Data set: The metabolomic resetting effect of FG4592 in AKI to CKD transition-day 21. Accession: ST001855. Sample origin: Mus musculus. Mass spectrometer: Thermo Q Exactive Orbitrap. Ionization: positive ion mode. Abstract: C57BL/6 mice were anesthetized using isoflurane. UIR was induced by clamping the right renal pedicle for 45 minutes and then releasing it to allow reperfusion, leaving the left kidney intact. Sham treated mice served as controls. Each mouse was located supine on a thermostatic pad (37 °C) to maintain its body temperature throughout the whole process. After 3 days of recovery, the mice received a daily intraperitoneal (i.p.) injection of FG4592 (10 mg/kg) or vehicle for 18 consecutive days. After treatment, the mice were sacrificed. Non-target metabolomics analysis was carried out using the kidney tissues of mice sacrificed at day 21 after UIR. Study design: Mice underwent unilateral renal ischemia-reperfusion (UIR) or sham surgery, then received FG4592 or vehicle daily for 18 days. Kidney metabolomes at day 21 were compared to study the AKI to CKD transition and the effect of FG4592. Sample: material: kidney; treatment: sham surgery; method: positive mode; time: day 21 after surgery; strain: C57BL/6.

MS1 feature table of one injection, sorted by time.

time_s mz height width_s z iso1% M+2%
34 279.2 1.9e7 8 - - -
34 170.0 4.3e6 8 1 8 -
35 145.0 1.2e7 11 1 10 -
35 130.1 9.1e6 7 1 6 29
35 104.1 8.2e6 10 - - -
35 159.0 4.5e6 38 - - -
36 279.2 2.0e7 8 - - -
36 127.0 9.5e6 17 1 7 -
36 118.1 4.5e6 8 - - -
36 128.1 4.1e6 5 - - -
38 130.0 9.7e6 10 1 6 28
39 128.1 4.2e6 11 - - -
40 100.1 3.8e7 5 1 0 6
40 149.0 2.4e7 5 1 1 10
42 130.1 7.8e6 6 - - -
43 145.1 7.1e6 6 1 12 11
45 100.1 3.9e7 20 - - -
45 130.0 8.6e6 10 1 5 -
45 118.1 4.9e6 29 1 10 -
55 127.0 5.8e6 10 - - -
56 149.0 2.5e7 17 1 9 5
58 324.2 4.8e6 38 - - -
61 130.0 7.3e6 10 - - -
61 127.0 4.8e6 20 - - -
62 279.2 2.5e7 29 1 18 -
62 145.0 4.8e6 11 - - -
64 149.0 2.4e7 13 - - -
70 151.0 8.2e7 4 1 2 15
70 128.0 7.3e7 5 1 1 15
70 100.1 3.5e7 6 1 0 27
70 110.0 1.8e7 4 1 5 15
70 146.0 1.5e7 4 1 3 16
70 102.0 1.2e7 5 1 14 13
70 169.0 1.1e7 8 1 2 5
70 152.0 9.6e6 5 1 8 8
70 111.0 9.5e6 5 - - -
70 141.1 5.2e6 6 1 14 26
70 118.1 5.1e6 9 1 9 15
72 151.0 7.2e7 4 1 3 17
72 128.0 6.9e7 5 1 1 16
72 126.0 3.0e7 5 1 1 2
72 144.0 2.5e7 6 1 13 27
72 167.0 2.3e7 6 1 1 1
72 94.0 1.9e7 5 1 15 -
72 110.0 1.8e7 4 1 5 15
72 123.0 1.7e7 6 1 10 14
72 99.5 1.6e7 6 - - -
72 82.5 1.3e7 5 - - -
72 100.0 1.1e7 6 1 2 20
72 129.0 9.9e6 8 1 17 6
72 111.0 9.3e6 5 - - -
72 242.0 8.3e6 5 1 25 -
72 152.0 6.2e6 5 1 12 13
72 98.0 6.0e6 5 - - -
72 105.0 6.0e6 6 1 4 -
72 141.1 6.0e6 6 1 4 22
72 103.0 5.8e6 6 - - -
72 258.0 5.7e6 5 1 3 14
72 121.0 4.3e6 6 1 9 -
73 128.0 4.5e7 2 1 1 25
73 146.0 9.0e6 4 1 4 25
73 169.0 8.9e6 6 1 2 19
73 191.1 5.2e6 6 - - -
75 100.1 3.6e7 11 1 0 26
75 128.0 6.8e6 4 1 6 25
77 147.1 2.9e8 4 1 7 -
77 116.1 3.1e7 5 1 6 -
77 163.1 2.9e7 5 - - -
77 239.1 1.7e7 4 - - -
77 131.1 1.0e7 5 - - -
77 129.1 6.4e6 5 1 16 17
77 128.1 6.2e6 6 1 7 28
77 169.1 5.7e6 12 1 8 29
77 325.2 5.6e6 5 - - -
77 84.1 5.1e6 5 - - -
77 145.1 4.2e6 5 - - -
78 133.1 2.6e7 7 - - -
78 169.1 1.7e7 4 - - -
78 191.1 1.2e7 4 1 7 28
78 175.1 9.2e6 5 - - -
78 155.1 4.5e6 5 1 19 8
79 130.1 3.5e7 4 1 1 -
79 122.9 1.5e7 5 1 3 -
79 239.1 1.5e7 5 - - -
79 317.1 1.3e7 4 1 24 6
79 207.1 1.2e7 8 1 9 12
79 301.1 1.0e7 5 1 17 11
79 223.0 7.0e6 5 - - -
79 279.1 6.5e6 7 - - -
79 178.1 4.5e6 7 - - -
81 156.1 2.6e7 6 1 1 7
81 317.1 1.7e7 4 1 8 4
81 243.0 1.2e7 6 - - -
81 189.2 9.6e6 5 1 10 -
81 190.9 7.4e6 5 1 11 13
81 206.9 5.7e6 5 1 20 26
81 124.9 5.3e6 4 - - -
81 216.0 5.2e6 5 - - -
81 276.9 4.6e6 4 - - -
81 207.1 4.1e6 5 - - -
